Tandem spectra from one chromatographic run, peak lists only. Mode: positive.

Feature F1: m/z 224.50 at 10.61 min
- 93.0700 -> 0.21
- 145.1025 -> 0.22
- 149.0241 -> 1.00
- 149.0636 -> 0.23
- 159.0680 -> 0.36
- 165.0552 -> 0.34
- 205.1593 -> 0.77
- 214.1476 -> 0.21
- 219.1760 -> 0.23
- 220.1832 -> 0.25

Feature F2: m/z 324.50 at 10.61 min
- 85.0284 -> 0.29
- 123.1161 -> 0.15
- 151.1105 -> 0.05
- 253.1408 -> 0.16
- 255.1091 -> 0.06
- 301.1216 -> 0.08
- 308.1838 -> 0.11
- 310.1995 -> 0.19
- 312.2153 -> 1.00
- 313.2215 -> 0.27

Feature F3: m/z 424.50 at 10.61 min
- 112.8954 -> 0.30
- 133.0893 -> 0.23
- 149.0250 -> 0.23
- 221.0814 -> 0.23
- 385.1431 -> 0.25
- 409.1916 -> 0.24
- 414.2914 -> 0.23
- 415.2520 -> 0.26
- 416.3192 -> 1.00
- 417.3256 -> 0.24

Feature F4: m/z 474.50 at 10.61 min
- 147.0628 -> 0.44
- 221.0826 -> 0.38
- 341.0167 -> 1.00
- 343.0105 -> 0.26
- 429.0898 -> 0.60
- 442.2747 -> 0.27
- 445.1147 -> 0.86
- 446.1227 -> 0.40
- 447.1195 -> 0.41
- 453.2104 -> 0.28

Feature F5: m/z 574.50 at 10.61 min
- 343.1658 -> 0.39
- 344.1706 -> 0.42
- 345.1800 -> 0.39
- 346.1812 -> 0.12
- 468.2477 -> 0.15
- 469.2518 -> 0.14
- 470.2643 -> 1.00
- 471.2685 -> 0.30
- 570.3068 -> 0.33
- 571.3150 -> 0.12

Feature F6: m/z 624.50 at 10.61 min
- 355.0725 -> 0.31
- 610.1821 -> 0.57
- 611.1869 -> 0.37
- 615.3189 -> 0.69
- 616.3098 -> 0.45
- 617.3321 -> 1.00
- 617.4747 -> 0.38
- 618.3365 -> 0.41
- 619.4907 -> 0.59
- 620.4959 -> 0.31

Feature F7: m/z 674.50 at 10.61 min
- 429.0911 -> 0.35
- 589.1371 -> 0.29
- 617.3362 -> 0.25
- 639.3105 -> 0.27
- 651.3038 -> 0.27
- 655.2924 -> 1.00
- 657.3260 -> 0.57
- 659.2812 -> 0.29
- 663.2892 -> 0.26
- 669.0798 -> 0.32

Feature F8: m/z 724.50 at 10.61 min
- 699.2954 -> 0.58
- 705.4220 -> 0.54
- 708.4020 -> 1.00
- 708.8758 -> 0.72
- 710.3112 -> 0.64
- 713.3093 -> 0.68
- 714.0735 -> 0.56
- 714.3284 -> 0.62
- 717.3350 -> 0.58
- 722.4458 -> 0.82

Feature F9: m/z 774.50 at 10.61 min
- 414.2994 -> 1.00
- 415.3010 -> 0.26
- 432.3095 -> 0.33
- 433.3107 -> 0.19
- 752.3864 -> 0.16
- 758.2182 -> 0.32
- 759.2135 -> 0.36
- 760.2253 -> 0.17
- 770.3876 -> 0.38
- 771.3986 -> 0.24

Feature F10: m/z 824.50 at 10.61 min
- 803.4048 -> 0.14
- 807.3584 -> 0.14
- 808.3456 -> 1.00
- 809.3499 -> 0.70
- 810.3206 -> 0.16
- 810.3730 -> 0.22
- 812.5035 -> 0.31
- 817.4216 -> 0.70
- 818.4138 -> 0.36
- 819.4288 -> 0.21

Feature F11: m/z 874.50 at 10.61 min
- 646.4410 -> 0.12
- 849.1971 -> 0.13
- 852.5074 -> 0.32
- 853.5209 -> 0.17
- 856.5303 -> 0.18
- 857.3049 -> 0.12
- 861.4561 -> 1.00
- 862.4313 -> 0.12
- 862.4609 -> 0.31
- 869.9567 -> 0.11

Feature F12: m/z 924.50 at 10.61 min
- 900.5858 -> 0.21
- 901.3184 -> 0.21
- 904.9573 -> 0.24
- 905.4721 -> 1.00
- 906.4769 -> 0.53
- 907.4861 -> 0.33
- 914.2579 -> 0.18
- 918.4324 -> 0.22
- 921.4922 -> 0.84
- 922.5261 -> 0.23

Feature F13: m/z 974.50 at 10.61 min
- 951.4907 -> 0.28
- 957.4060 -> 0.19
- 959.1210 -> 0.17
- 960.3797 -> 0.17
- 965.5204 -> 1.00
- 966.5312 -> 0.44
- 966.9267 -> 0.23
- 967.1298 -> 0.14
- 967.5309 -> 0.45
- 971.9442 -> 0.17

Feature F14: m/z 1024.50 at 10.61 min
- 1006.5397 -> 0.18
- 1007.0433 -> 0.18
- 1007.5464 -> 0.17
- 1009.5460 -> 1.00
- 1010.5624 -> 0.18
- 1011.5485 -> 0.27
- 1015.4298 -> 0.25
- 1016.6364 -> 0.21
- 1017.4852 -> 0.19
- 1021.5024 -> 0.17

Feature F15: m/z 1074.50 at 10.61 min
- 1050.6169 -> 0.46
- 1053.4988 -> 0.40
- 1054.5590 -> 1.00
- 1055.5699 -> 0.56
- 1056.0671 -> 0.35
- 1057.3287 -> 0.40
- 1057.4698 -> 0.34
- 1064.5546 -> 0.33
- 1066.9880 -> 0.36
- 1067.4808 -> 0.36

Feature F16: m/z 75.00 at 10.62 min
- 53.0006 -> 0.20
- 53.0367 -> 0.12
- 56.0482 -> 0.06
- 59.0484 -> 1.00
- 60.0470 -> 0.14
- 61.0312 -> 0.17
- 65.0348 -> 0.07
- 69.0431 -> 0.18
- 72.0452 -> 0.07
- 72.0775 -> 0.08

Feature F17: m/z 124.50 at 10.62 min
- 58.0642 -> 0.54
- 59.0496 -> 0.18
- 59.0719 -> 0.20
- 70.0639 -> 0.18
- 73.0637 -> 0.10
- 77.0368 -> 0.08
- 115.0574 -> 0.08
- 116.0664 -> 0.12
- 118.0852 -> 1.00
- 119.0851 -> 0.10

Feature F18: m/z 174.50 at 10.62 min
- 117.0702 -> 0.28
- 135.0438 -> 0.50
- 141.0700 -> 0.31
- 149.0223 -> 1.00
- 157.0963 -> 0.37
- 162.1125 -> 0.94
- 163.1264 -> 0.34
- 164.1345 -> 0.23
- 170.0980 -> 0.28
- 171.1467 -> 0.31

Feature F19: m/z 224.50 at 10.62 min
- 77.0373 -> 0.25
- 93.0688 -> 0.26
- 129.0652 -> 0.25
- 149.0223 -> 1.00
- 159.0649 -> 0.45
- 165.0531 -> 0.39
- 173.0793 -> 0.29
- 205.1549 -> 0.73
- 217.1119 -> 0.29
- 220.1808 -> 0.43

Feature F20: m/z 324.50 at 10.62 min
- 85.0276 -> 0.25
- 123.1162 -> 0.15
- 253.1428 -> 0.18
- 301.1224 -> 0.06
- 308.1826 -> 0.10
- 310.2016 -> 0.21
- 311.2046 -> 0.07
- 312.2171 -> 1.00
- 313.2214 -> 0.28
- 315.1298 -> 0.06

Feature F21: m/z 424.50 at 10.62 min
- 133.0879 -> 0.34
- 207.0323 -> 0.40
- 295.1036 -> 0.44
- 405.1753 -> 0.36
- 406.1627 -> 0.41
- 409.2039 -> 0.33
- 412.2433 -> 0.47
- 413.2556 -> 0.36
- 416.3165 -> 1.00
- 417.3422 -> 0.33

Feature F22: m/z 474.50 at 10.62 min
- 147.0646 -> 0.38
- 207.0332 -> 0.26
- 221.0827 -> 0.47
- 281.0510 -> 0.32
- 341.0174 -> 0.96
- 369.1208 -> 0.45
- 429.0839 -> 0.94
- 445.1180 -> 1.00
- 446.1194 -> 0.54
- 447.1134 -> 0.43

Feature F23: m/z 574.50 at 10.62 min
- 343.1664 -> 0.56
- 344.1711 -> 0.43
- 345.1783 -> 0.44
- 468.2463 -> 0.21
- 469.2549 -> 0.14
- 470.2645 -> 1.00
- 471.2714 -> 0.38
- 510.2863 -> 0.19
- 570.3120 -> 0.97
- 571.3146 -> 0.33

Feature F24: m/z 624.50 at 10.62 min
- 355.0708 -> 0.56
- 610.1832 -> 0.54
- 611.1879 -> 0.37
- 613.3049 -> 0.31
- 615.3113 -> 0.75
- 616.3213 -> 0.26
- 617.3323 -> 1.00
- 617.4690 -> 0.51
- 618.3327 -> 0.33
- 619.4907 -> 0.64

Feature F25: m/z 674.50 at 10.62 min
- 341.0182 -> 0.48
- 355.0693 -> 0.52
- 429.0886 -> 0.71
- 430.0881 -> 0.42
- 589.1339 -> 0.35
- 653.2698 -> 0.47
- 655.2830 -> 1.00
- 657.3368 -> 0.48
- 664.4338 -> 0.42
- 671.2534 -> 0.54

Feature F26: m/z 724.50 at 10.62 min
- 530.9987 -> 0.67
- 671.2529 -> 0.58
- 698.8046 -> 0.70
- 701.3707 -> 1.00
- 702.3651 -> 0.98
- 708.3256 -> 0.75
- 711.3406 -> 0.66
- 712.2294 -> 0.68
- 713.3299 -> 0.75
- 715.3469 -> 0.60

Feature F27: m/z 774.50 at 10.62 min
- 414.2977 -> 1.00
- 415.3046 -> 0.27
- 432.3076 -> 0.27
- 752.3846 -> 0.13
- 757.3571 -> 0.13
- 758.2148 -> 0.13
- 759.2336 -> 0.12
- 760.2073 -> 0.14
- 770.3939 -> 0.21
- 771.3925 -> 0.18

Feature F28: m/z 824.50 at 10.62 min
- 801.4260 -> 0.21
- 808.3482 -> 1.00
- 809.3418 -> 0.29
- 810.3560 -> 0.19
- 814.3707 -> 0.20
- 815.3779 -> 0.21
- 817.4216 -> 0.48
- 818.4306 -> 0.29
- 819.4176 -> 0.16
- 824.4973 -> 0.20

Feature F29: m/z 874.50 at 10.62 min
- 852.5053 -> 0.35
- 853.3264 -> 0.13
- 853.5191 -> 0.16
- 856.5460 -> 0.17
- 858.5150 -> 0.15
- 861.4407 -> 1.00
- 862.4415 -> 0.48
- 863.4479 -> 0.34
- 865.3834 -> 0.19
- 867.5235 -> 0.13

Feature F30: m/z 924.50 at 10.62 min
- 905.4786 -> 0.80
- 905.5511 -> 0.32
- 906.2275 -> 0.19
- 906.5434 -> 0.25
- 908.4825 -> 0.25
- 914.5442 -> 0.31
- 920.7896 -> 0.19
- 921.4999 -> 1.00
- 921.9841 -> 0.21
- 922.5089 -> 0.54

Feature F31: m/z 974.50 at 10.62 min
- 959.1247 -> 0.25
- 960.5519 -> 0.21
- 963.4921 -> 0.17
- 965.5220 -> 1.00
- 966.5284 -> 0.56
- 966.9266 -> 0.18
- 967.3205 -> 0.17
- 967.5266 -> 0.36
- 971.5997 -> 0.18
- 971.7739 -> 0.22

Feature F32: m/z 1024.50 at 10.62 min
- 1001.5367 -> 0.14
- 1004.3455 -> 0.17
- 1006.5401 -> 0.22
- 1007.5508 -> 0.31
- 1009.2802 -> 0.17
- 1009.5544 -> 1.00
- 1010.5491 -> 0.61
- 1011.5541 -> 0.35
- 1014.5872 -> 0.19
- 1015.3551 -> 0.15

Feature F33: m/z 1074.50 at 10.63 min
- 1052.4851 -> 0.73
- 1053.5913 -> 0.80
- 1055.0363 -> 0.55
- 1055.4774 -> 0.57
- 1056.4908 -> 1.00
- 1060.5300 -> 0.73
- 1060.8397 -> 0.57
- 1062.8556 -> 0.55
- 1064.5482 -> 0.62
- 1066.4374 -> 0.55

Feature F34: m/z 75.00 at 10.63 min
- 53.0007 -> 0.08
- 53.0372 -> 0.05
- 55.0545 -> 0.05
- 56.0513 -> 0.06
- 58.0667 -> 0.05
- 59.0483 -> 1.00
- 60.0798 -> 0.07
- 61.0384 -> 0.15
- 69.0430 -> 0.17
- 72.0435 -> 0.05

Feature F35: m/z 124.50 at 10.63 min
- 58.0656 -> 0.66
- 59.0494 -> 0.24
- 59.0726 -> 0.19
- 65.0390 -> 0.16
- 70.0662 -> 0.24
- 72.0812 -> 0.18
- 73.0646 -> 0.13
- 108.0807 -> 0.16
- 118.0868 -> 1.00
- 121.0308 -> 0.13

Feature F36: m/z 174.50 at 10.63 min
- 55.0535 -> 0.21
- 70.0634 -> 0.26
- 91.0534 -> 0.23
- 105.0683 -> 0.20
- 115.0544 -> 0.20
- 135.0449 -> 0.39
- 149.0230 -> 0.76
- 162.1126 -> 1.00
- 163.0396 -> 0.26
- 171.1485 -> 0.27

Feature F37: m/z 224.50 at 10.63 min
- 73.0639 -> 0.24
- 91.0515 -> 0.22
- 149.0220 -> 1.00
- 159.0626 -> 0.27
- 165.0545 -> 0.29
- 205.1573 -> 0.96
- 207.1621 -> 0.23
- 217.1074 -> 0.26
- 219.1736 -> 0.21
- 220.1813 -> 0.55

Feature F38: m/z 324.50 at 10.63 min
- 85.0288 -> 0.23
- 123.1168 -> 0.12
- 201.0456 -> 0.06
- 253.1425 -> 0.13
- 301.1277 -> 0.07
- 308.1863 -> 0.10
- 310.1998 -> 0.22
- 311.2020 -> 0.06
- 312.2165 -> 1.00
- 313.2195 -> 0.25

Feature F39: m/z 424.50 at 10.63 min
- 89.0592 -> 0.30
- 133.0841 -> 0.28
- 207.0312 -> 0.37
- 221.0819 -> 0.37
- 341.0157 -> 0.30
- 409.1859 -> 0.39
- 413.2115 -> 0.27
- 414.2926 -> 0.30
- 416.3137 -> 1.00
- 417.3275 -> 0.37

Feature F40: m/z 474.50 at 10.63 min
- 147.0654 -> 0.32
- 221.0830 -> 0.54
- 295.1037 -> 0.35
- 341.0196 -> 1.00
- 342.0176 -> 0.30
- 369.1197 -> 0.46
- 429.0865 -> 0.66
- 430.0915 -> 0.46
- 445.1184 -> 0.98
- 446.1253 -> 0.49

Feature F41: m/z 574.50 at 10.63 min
- 343.1679 -> 0.35
- 344.1756 -> 0.25
- 345.1823 -> 0.24
- 412.3215 -> 0.15
- 470.2680 -> 0.58
- 471.2708 -> 0.22
- 510.2920 -> 0.31
- 570.3132 -> 1.00
- 571.3163 -> 0.36
- 572.3128 -> 0.18

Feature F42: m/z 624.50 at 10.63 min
- 355.0694 -> 0.49
- 610.1837 -> 0.77
- 611.1910 -> 0.47
- 612.1843 -> 0.45
- 615.3102 -> 0.87
- 617.3339 -> 1.00
- 617.4788 -> 0.42
- 618.3256 -> 0.37
- 619.4960 -> 0.73
- 620.4943 -> 0.33

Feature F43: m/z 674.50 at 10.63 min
- 341.0226 -> 0.64
- 355.0636 -> 0.32
- 429.0912 -> 0.46
- 654.2830 -> 0.31
- 655.2812 -> 1.00
- 661.5003 -> 0.30
- 663.4085 -> 0.61
- 669.2431 -> 0.40
- 671.2578 -> 0.37
- 671.4023 -> 0.30

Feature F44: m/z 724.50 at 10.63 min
- 693.2557 -> 0.33
- 699.2855 -> 0.44
- 701.3876 -> 1.00
- 705.1407 -> 0.43
- 708.3719 -> 0.58
- 708.4602 -> 0.38
- 708.8997 -> 0.38
- 709.0269 -> 0.30
- 717.3293 -> 0.40
- 722.4366 -> 0.87

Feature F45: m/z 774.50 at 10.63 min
- 414.3002 -> 1.00
- 415.3036 -> 0.30
- 432.3119 -> 0.22
- 752.4093 -> 0.25
- 758.2198 -> 0.19
- 759.2170 -> 0.19
- 765.1597 -> 0.12
- 770.3985 -> 0.27
- 771.3992 -> 0.26
- 772.4183 -> 0.12

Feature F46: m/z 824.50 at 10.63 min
- 801.4506 -> 0.23
- 802.4403 -> 0.16
- 804.4332 -> 0.16
- 808.3498 -> 1.00
- 809.3513 -> 0.30
- 810.3500 -> 0.28
- 815.3725 -> 0.19
- 817.4249 -> 0.61
- 818.4420 -> 0.18
- 819.4180 -> 0.16

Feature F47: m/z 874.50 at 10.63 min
- 852.3270 -> 0.18
- 852.4932 -> 0.22
- 854.3581 -> 0.15
- 854.5172 -> 0.27
- 859.4383 -> 0.13
- 860.3288 -> 0.18
- 861.4375 -> 1.00
- 862.4467 -> 0.55
- 863.4437 -> 0.21
- 865.5328 -> 0.20

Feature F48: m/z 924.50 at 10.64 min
- 903.3960 -> 0.25
- 905.4669 -> 0.85
- 906.4891 -> 0.46
- 907.4938 -> 0.26
- 910.2495 -> 0.28
- 915.3768 -> 0.27
- 919.3193 -> 0.32
- 920.4052 -> 0.29
- 921.4799 -> 1.00
- 922.4897 -> 0.32

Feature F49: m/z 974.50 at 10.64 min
- 951.4953 -> 0.22
- 952.5660 -> 0.29
- 963.5125 -> 0.31
- 965.5246 -> 1.00
- 966.5338 -> 0.50
- 966.9222 -> 0.21
- 967.3295 -> 0.22
- 967.5391 -> 0.31
- 968.5300 -> 0.21
- 971.6138 -> 0.36

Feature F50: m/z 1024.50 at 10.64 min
- 1003.5115 -> 0.10
- 1006.5601 -> 0.12
- 1007.0588 -> 0.11
- 1009.5543 -> 1.00
- 1010.5537 -> 0.41
- 1011.5608 -> 0.20
- 1012.5507 -> 0.11
- 1014.9539 -> 0.10
- 1015.3384 -> 0.10
- 1016.4575 -> 0.10

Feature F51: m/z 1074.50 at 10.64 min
- 1053.5885 -> 0.94
- 1054.5558 -> 1.00
- 1055.5349 -> 0.57
- 1057.2081 -> 0.47
- 1058.4790 -> 0.55
- 1060.5475 -> 0.42
- 1064.5012 -> 0.42
- 1066.1248 -> 0.53
- 1070.0587 -> 0.60
- 1070.9064 -> 0.43

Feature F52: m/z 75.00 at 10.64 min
- 53.0021 -> 0.09
- 53.0375 -> 0.05
- 55.0518 -> 0.06
- 59.0492 -> 1.00
- 60.0465 -> 0.13
- 60.0786 -> 0.08
- 61.0359 -> 0.13
- 69.0448 -> 0.15
- 70.0663 -> 0.07
- 72.0417 -> 0.05

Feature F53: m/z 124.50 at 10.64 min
- 58.0643 -> 0.61
- 59.0483 -> 0.15
- 59.0706 -> 0.22
- 65.0375 -> 0.16
- 70.0637 -> 0.19
- 73.0653 -> 0.13
- 91.0525 -> 0.11
- 115.0548 -> 0.11
- 118.0848 -> 1.00
- 121.0282 -> 0.14

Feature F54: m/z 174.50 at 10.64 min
- 91.0522 -> 0.26
- 120.0814 -> 0.30
- 135.0434 -> 0.37
- 135.0976 -> 0.22
- 149.0223 -> 0.67
- 157.0920 -> 0.25
- 158.0978 -> 0.23
- 162.1118 -> 1.00
- 170.0952 -> 0.25
- 171.1481 -> 0.28

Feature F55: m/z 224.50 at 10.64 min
- 129.0679 -> 0.21
- 149.0217 -> 0.61
- 159.0647 -> 0.26
- 165.0535 -> 0.43
- 203.0492 -> 0.32
- 205.1579 -> 1.00
- 207.1611 -> 0.30
- 217.1027 -> 0.29
- 220.1788 -> 0.48
- 222.1098 -> 0.23

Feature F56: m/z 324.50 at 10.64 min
- 85.0289 -> 0.24
- 123.1162 -> 0.17
- 253.1426 -> 0.13
- 301.1293 -> 0.09
- 308.1853 -> 0.08
- 310.2005 -> 0.19
- 311.2014 -> 0.07
- 312.2160 -> 1.00
- 313.2209 -> 0.23
- 315.1307 -> 0.07

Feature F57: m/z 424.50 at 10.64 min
- 185.1168 -> 0.35
- 207.0327 -> 0.28
- 295.1020 -> 0.29
- 403.2501 -> 0.29
- 409.1882 -> 0.35
- 412.2383 -> 0.46
- 414.2954 -> 0.44
- 415.2428 -> 0.32
- 416.3191 -> 1.00
- 417.3275 -> 0.33

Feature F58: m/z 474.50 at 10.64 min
- 133.0858 -> 0.25
- 147.0648 -> 0.39
- 221.0855 -> 0.38
- 295.1018 -> 0.31
- 341.0148 -> 0.84
- 369.1169 -> 0.38
- 429.0901 -> 0.44
- 445.1219 -> 1.00
- 446.1217 -> 0.39
- 459.1653 -> 0.35

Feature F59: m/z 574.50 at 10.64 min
- 343.1643 -> 0.21
- 344.1722 -> 0.20
- 345.1791 -> 0.20
- 412.3201 -> 0.14
- 470.2646 -> 0.41
- 471.2673 -> 0.13
- 510.2876 -> 0.29
- 570.3084 -> 1.00
- 571.3116 -> 0.39
- 572.3110 -> 0.15

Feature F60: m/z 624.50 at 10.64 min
- 355.0681 -> 0.65
- 608.2669 -> 0.31
- 610.1804 -> 0.91
- 611.1829 -> 0.36
- 612.1863 -> 0.36
- 615.3044 -> 0.71
- 617.3257 -> 1.00
- 617.4642 -> 0.50
- 619.4910 -> 0.84
- 620.4943 -> 0.34

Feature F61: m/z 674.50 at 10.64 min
- 341.0220 -> 0.42
- 429.0888 -> 0.38
- 639.3066 -> 0.43
- 651.2332 -> 0.45
- 653.2794 -> 0.55
- 655.2883 -> 1.00
- 656.2875 -> 0.49
- 661.3130 -> 0.45
- 669.0927 -> 0.45
- 671.2776 -> 0.82

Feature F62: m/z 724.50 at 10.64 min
- 701.3648 -> 0.83
- 703.3494 -> 0.61
- 706.4151 -> 0.64
- 707.3326 -> 0.69
- 707.4382 -> 0.72
- 708.3806 -> 1.00
- 709.3860 -> 0.69
- 714.2834 -> 0.62
- 717.3718 -> 0.55
- 722.4120 -> 0.55

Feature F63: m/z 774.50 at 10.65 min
- 414.3014 -> 1.00
- 415.3079 -> 0.26
- 432.3114 -> 0.27
- 752.3879 -> 0.17
- 757.3747 -> 0.16
- 758.2392 -> 0.18
- 761.3524 -> 0.14
- 766.4875 -> 0.15
- 770.4002 -> 0.36
- 771.4030 -> 0.15

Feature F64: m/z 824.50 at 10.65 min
- 801.4345 -> 0.28
- 808.3400 -> 1.00
- 808.8259 -> 0.28
- 809.3558 -> 0.61
- 810.3721 -> 0.45
- 812.3673 -> 0.27
- 812.5736 -> 0.28
- 814.4013 -> 0.26
- 817.4108 -> 0.97
- 818.4235 -> 0.30

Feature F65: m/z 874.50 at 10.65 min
- 852.5150 -> 0.22
- 853.4630 -> 0.13
- 855.1085 -> 0.13
- 860.4103 -> 0.19
- 861.3651 -> 0.19
- 861.4412 -> 1.00
- 862.2412 -> 0.14
- 862.4427 -> 0.43
- 863.4520 -> 0.39
- 864.4517 -> 0.16

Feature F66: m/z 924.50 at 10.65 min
- 901.3810 -> 0.22
- 902.5577 -> 0.15
- 905.4670 -> 1.00
- 906.4823 -> 0.41
- 907.4828 -> 0.19
- 908.2595 -> 0.14
- 916.8974 -> 0.14
- 920.1405 -> 0.13
- 921.4956 -> 0.54
- 922.5005 -> 0.35

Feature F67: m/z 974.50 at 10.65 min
- 951.4444 -> 0.19
- 958.7323 -> 0.25
- 959.4080 -> 0.23
- 963.5756 -> 0.17
- 964.4529 -> 0.18
- 965.5309 -> 1.00
- 966.5312 -> 0.51
- 967.3288 -> 0.23
- 967.5220 -> 0.17
- 970.4120 -> 0.18

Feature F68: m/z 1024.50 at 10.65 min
- 1001.5251 -> 0.17
- 1005.4897 -> 0.22
- 1007.0383 -> 0.24
- 1009.5613 -> 1.00
- 1010.5696 -> 0.48
- 1011.5648 -> 0.31
- 1012.3537 -> 0.18
- 1013.4488 -> 0.18
- 1016.1541 -> 0.17
- 1018.6135 -> 0.17

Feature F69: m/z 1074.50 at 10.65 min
- 1051.4902 -> 0.69
- 1053.5762 -> 0.93
- 1055.0609 -> 0.72
- 1055.5507 -> 0.67
- 1057.3468 -> 0.76
- 1068.1865 -> 1.00
- 1068.6366 -> 0.65
- 1070.2385 -> 0.75
- 1071.3383 -> 0.67
- 1072.4647 -> 0.62

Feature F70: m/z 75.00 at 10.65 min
- 53.0004 -> 0.07
- 53.0373 -> 0.05
- 55.0516 -> 0.07
- 58.0243 -> 0.07
- 59.0480 -> 1.00
- 60.0462 -> 0.08
- 61.0387 -> 0.13
- 69.0428 -> 0.17
- 70.0651 -> 0.11
- 72.0798 -> 0.06

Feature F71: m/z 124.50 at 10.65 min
- 58.0654 -> 0.66
- 59.0502 -> 0.20
- 59.0729 -> 0.15
- 65.0393 -> 0.13
- 70.0660 -> 0.12
- 72.0817 -> 0.12
- 73.0657 -> 0.17
- 118.0861 -> 1.00
- 119.0876 -> 0.11
- 121.0306 -> 0.11

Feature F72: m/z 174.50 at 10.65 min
- 77.0373 -> 0.51
- 91.0507 -> 0.68
- 103.0438 -> 0.44
- 105.0673 -> 0.57
- 107.0457 -> 0.55
- 115.0561 -> 0.41
- 135.0434 -> 0.73
- 149.0221 -> 1.00
- 162.1133 -> 0.96
- 170.0950 -> 0.44

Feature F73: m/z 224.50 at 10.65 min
- 73.0646 -> 0.42
- 93.0714 -> 0.27
- 145.1019 -> 0.25
- 149.0227 -> 1.00
- 159.0688 -> 0.34
- 165.0553 -> 0.37
- 205.1588 -> 0.76
- 217.1075 -> 0.33
- 219.1736 -> 0.35
- 220.1853 -> 0.27

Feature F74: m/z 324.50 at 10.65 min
- 85.0273 -> 0.29
- 123.1160 -> 0.15
- 253.1435 -> 0.16
- 301.1316 -> 0.08
- 308.1856 -> 0.06
- 310.2021 -> 0.25
- 311.2073 -> 0.06
- 312.2177 -> 1.00
- 313.2211 -> 0.29
- 315.1362 -> 0.07

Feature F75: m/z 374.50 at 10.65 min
- 112.8965 -> 0.34
- 149.0217 -> 0.91
- 266.9996 -> 0.56
- 355.0676 -> 1.00
- 355.1211 -> 0.51
- 356.0701 -> 0.33
- 357.0720 -> 0.40
- 365.1575 -> 0.48
- 371.1007 -> 0.86
- 372.1053 -> 0.47

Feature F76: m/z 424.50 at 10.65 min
- 149.0214 -> 0.12
- 171.1385 -> 0.13
- 207.0368 -> 0.13
- 221.0853 -> 0.21
- 409.2082 -> 0.18
- 414.3025 -> 0.16
- 415.1063 -> 0.12
- 415.2491 -> 0.13
- 416.3484 -> 1.00
- 417.3547 -> 0.16

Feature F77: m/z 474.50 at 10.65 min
- 147.0646 -> 0.27
- 221.0853 -> 0.43
- 295.1029 -> 0.32
- 341.0187 -> 0.81
- 342.0136 -> 0.28
- 369.1200 -> 0.41
- 429.0900 -> 0.52
- 445.1182 -> 1.00
- 446.1174 -> 0.35
- 453.2066 -> 0.36

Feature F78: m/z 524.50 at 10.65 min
- 147.0648 -> 0.21
- 281.0514 -> 1.00
- 282.0553 -> 0.23
- 283.0475 -> 0.19
- 326.9623 -> 0.16
- 494.8163 -> 0.17
- 503.1061 -> 0.31
- 503.3286 -> 0.17
- 519.1353 -> 0.32
- 521.1374 -> 0.18

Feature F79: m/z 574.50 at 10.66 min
- 343.1658 -> 0.24
- 344.1725 -> 0.21
- 345.1798 -> 0.30
- 412.3228 -> 0.17
- 470.2646 -> 0.41
- 471.2712 -> 0.16
- 510.2883 -> 0.25
- 570.3103 -> 1.00
- 571.3130 -> 0.40
- 572.3044 -> 0.14

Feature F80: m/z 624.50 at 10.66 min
- 355.0709 -> 0.51
- 610.1836 -> 0.83
- 611.1797 -> 0.36
- 613.3033 -> 0.38
- 615.3163 -> 0.80
- 617.3270 -> 0.88
- 617.4737 -> 0.51
- 618.3311 -> 0.41
- 619.4899 -> 1.00
- 620.4970 -> 0.36

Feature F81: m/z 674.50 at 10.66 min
- 355.0722 -> 0.35
- 429.0942 -> 0.42
- 633.3043 -> 0.45
- 653.2785 -> 0.56
- 655.2827 -> 1.00
- 657.3358 -> 0.43
- 661.3243 -> 0.44
- 663.2935 -> 0.53
- 664.4282 -> 0.51
- 671.2548 -> 0.55

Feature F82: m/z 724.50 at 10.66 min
- 671.2805 -> 0.65
- 701.3751 -> 1.00
- 703.3699 -> 0.79
- 704.4128 -> 0.66
- 706.1843 -> 0.60
- 707.4319 -> 0.87
- 708.4031 -> 0.83
- 709.3882 -> 0.89
- 713.3858 -> 0.74
- 715.3589 -> 0.88

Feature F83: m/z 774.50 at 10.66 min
- 414.2978 -> 1.00
- 415.3058 -> 0.35
- 432.3057 -> 0.25
- 752.4023 -> 0.36
- 757.3894 -> 0.32
- 758.2209 -> 0.27
- 759.2186 -> 0.22
- 760.5125 -> 0.21
- 766.4302 -> 0.19
- 770.3912 -> 0.36

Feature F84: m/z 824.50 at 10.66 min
- 801.4051 -> 0.34
- 802.2986 -> 0.24
- 806.4160 -> 0.43
- 808.3558 -> 1.00
- 809.3578 -> 0.43
- 810.3356 -> 0.26
- 811.3581 -> 0.24
- 815.4000 -> 0.22
- 817.4185 -> 0.78
- 818.4348 -> 0.46

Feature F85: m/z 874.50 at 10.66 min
- 839.5245 -> 0.14
- 852.5010 -> 0.25
- 853.5267 -> 0.22
- 857.1702 -> 0.16
- 858.3899 -> 0.17
- 861.4430 -> 1.00
- 862.4471 -> 0.51
- 863.4539 -> 0.24
- 864.4282 -> 0.33
- 867.5355 -> 0.27

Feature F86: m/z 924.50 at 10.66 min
- 900.5588 -> 0.18
- 905.4830 -> 1.00
- 906.4677 -> 0.42
- 907.4651 -> 0.24
- 912.5521 -> 0.15
- 915.9627 -> 0.15
- 917.9849 -> 0.19
- 918.1762 -> 0.19
- 921.4888 -> 0.53
- 922.5099 -> 0.31

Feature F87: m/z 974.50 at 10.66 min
- 950.4908 -> 0.28
- 960.4035 -> 0.25
- 963.7221 -> 0.18
- 965.5270 -> 1.00
- 966.3557 -> 0.29
- 966.5267 -> 0.57
- 967.1300 -> 0.21
- 967.3434 -> 0.28
- 967.5250 -> 0.44
- 970.3804 -> 0.29

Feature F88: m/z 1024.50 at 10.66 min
- 1004.2672 -> 0.16
- 1006.5256 -> 0.25
- 1007.0361 -> 0.24
- 1009.5411 -> 1.00
- 1010.5482 -> 0.42
- 1011.5468 -> 0.29
- 1016.2336 -> 0.15
- 1016.3712 -> 0.17
- 1020.3520 -> 0.16
- 1021.6172 -> 0.16

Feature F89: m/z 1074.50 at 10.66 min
- 1050.8217 -> 0.57
- 1051.8490 -> 0.59
- 1053.5624 -> 0.53
- 1054.5707 -> 1.00
- 1055.0460 -> 0.59
- 1055.6293 -> 0.45
- 1056.0632 -> 0.54
- 1063.4784 -> 0.43
- 1065.4738 -> 0.45
- 1066.0432 -> 0.54

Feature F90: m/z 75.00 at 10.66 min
- 50.0155 -> 0.04
- 51.0259 -> 0.06
- 56.0518 -> 0.04
- 59.0497 -> 1.00
- 60.0500 -> 0.07
- 60.0806 -> 0.10
- 61.0262 -> 0.09
- 61.0394 -> 0.05
- 69.0428 -> 0.23
- 70.0645 -> 0.05

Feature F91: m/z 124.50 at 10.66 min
- 58.0640 -> 0.70
- 59.0484 -> 0.30
- 59.0719 -> 0.24
- 65.0367 -> 0.12
- 70.0638 -> 0.19
- 73.0636 -> 0.13
- 77.0373 -> 0.12
- 118.0849 -> 1.00
- 121.0266 -> 0.13
- 122.0922 -> 0.15

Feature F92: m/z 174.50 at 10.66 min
- 91.0536 -> 0.28
- 105.0714 -> 0.29
- 115.0546 -> 0.28
- 129.0670 -> 0.27
- 135.0446 -> 0.49
- 149.0233 -> 0.61
- 157.0940 -> 0.28
- 162.1127 -> 1.00
- 163.0400 -> 0.31
- 171.1502 -> 0.31

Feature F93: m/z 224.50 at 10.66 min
- 73.0655 -> 0.20
- 93.0681 -> 0.27
- 129.0689 -> 0.19
- 149.0244 -> 1.00
- 165.0556 -> 0.32
- 205.1582 -> 0.81
- 206.1642 -> 0.17
- 217.1037 -> 0.21
- 220.1843 -> 0.32
- 222.1117 -> 0.19

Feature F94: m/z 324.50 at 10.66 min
- 85.0269 -> 0.31
- 123.1161 -> 0.13
- 253.1418 -> 0.14
- 300.2150 -> 0.10
- 301.1300 -> 0.09
- 308.1814 -> 0.08
- 310.2017 -> 0.24
- 311.2030 -> 0.06
- 312.2149 -> 1.00
- 313.2185 -> 0.23

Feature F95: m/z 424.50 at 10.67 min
- 133.0856 -> 0.10
- 207.0309 -> 0.11
- 221.0819 -> 0.10
- 295.0994 -> 0.08
- 409.1913 -> 0.08
- 414.2988 -> 0.09
- 416.3494 -> 1.00
- 417.3471 -> 0.39
- 418.3636 -> 0.08
- 420.2729 -> 0.08

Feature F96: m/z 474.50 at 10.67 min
- 147.0666 -> 0.34
- 221.0848 -> 0.40
- 295.1038 -> 0.44
- 341.0191 -> 1.00
- 343.0208 -> 0.34
- 369.1244 -> 0.43
- 429.0892 -> 0.58
- 431.0966 -> 0.35
- 445.1210 -> 0.93
- 446.1215 -> 0.51

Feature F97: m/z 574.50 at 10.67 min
- 343.1653 -> 0.19
- 344.1718 -> 0.18
- 345.1776 -> 0.15
- 470.2623 -> 0.32
- 471.2662 -> 0.10
- 510.2860 -> 0.26
- 511.2874 -> 0.11
- 570.3081 -> 1.00
- 571.3115 -> 0.42
- 572.3079 -> 0.17

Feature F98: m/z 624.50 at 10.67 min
- 355.0664 -> 0.55
- 608.2651 -> 0.45
- 610.1824 -> 0.63
- 611.1814 -> 0.51
- 613.2898 -> 0.43
- 615.3052 -> 0.71
- 617.3315 -> 0.66
- 617.4665 -> 0.63
- 619.4872 -> 1.00
- 620.4890 -> 0.41

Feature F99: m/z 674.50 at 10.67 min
- 429.0903 -> 0.57
- 617.3390 -> 0.36
- 653.2657 -> 0.35
- 655.2832 -> 1.00
- 656.3044 -> 0.37
- 657.3579 -> 0.30
- 658.3572 -> 0.33
- 662.3995 -> 0.31
- 663.2751 -> 0.57
- 670.2620 -> 0.40

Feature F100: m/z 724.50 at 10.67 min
- 701.3662 -> 1.00
- 703.3797 -> 0.77
- 704.2966 -> 0.65
- 707.3431 -> 0.56
- 708.2474 -> 0.58
- 708.4537 -> 0.49
- 709.3098 -> 0.77
- 709.4373 -> 0.56
- 712.3073 -> 0.56
- 722.4415 -> 0.59

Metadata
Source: Homo sapiens
Mass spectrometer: TripleTOF 5600+
Material: serum
Clinical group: NASH without carcinoma
Method: SWATH positive mode
Study: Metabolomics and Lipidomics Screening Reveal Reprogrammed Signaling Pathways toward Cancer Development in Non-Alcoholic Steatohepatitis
